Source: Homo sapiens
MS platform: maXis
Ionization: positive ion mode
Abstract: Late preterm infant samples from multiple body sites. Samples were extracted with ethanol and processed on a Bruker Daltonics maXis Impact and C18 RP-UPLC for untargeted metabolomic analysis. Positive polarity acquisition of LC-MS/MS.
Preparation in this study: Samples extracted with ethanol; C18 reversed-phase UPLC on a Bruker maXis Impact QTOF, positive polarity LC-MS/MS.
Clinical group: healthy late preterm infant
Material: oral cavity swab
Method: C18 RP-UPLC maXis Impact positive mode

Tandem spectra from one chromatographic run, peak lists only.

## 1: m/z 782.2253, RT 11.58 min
Intense (over 33%): [679.4652 583.3940 563.3780 554.3701 525.3514 496.3332 467.3088 438.2893 409.2677 175.1319]

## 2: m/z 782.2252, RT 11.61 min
Intense (over 33%): [737.5051 554.3735 525.3507 496.3338 467.3118 447.2921 438.2900 409.2686 186.1240 117.0902]

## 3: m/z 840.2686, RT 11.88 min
Intense (over 33%): [795.5375 737.5161 583.8988 554.8834 525.3517 496.3297 467.3047 438.2870 409.2720 389.2512]

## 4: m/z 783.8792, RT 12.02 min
Faint (up to 8%): [737.5022 679.4613 496.3289 467.3163 409.2680 380.2433 342.2209]
Moderate (8 to 33%): [525.3538 438.2892]
Intense (over 33%): [783.8798]

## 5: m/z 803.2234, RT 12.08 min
Faint (up to 8%): [583.8998 554.3687 525.3508 496.8306 496.3300 409.2724 380.2490 371.2426]
Moderate (8 to 33%): [467.3098]
Intense (over 33%): [803.2250]
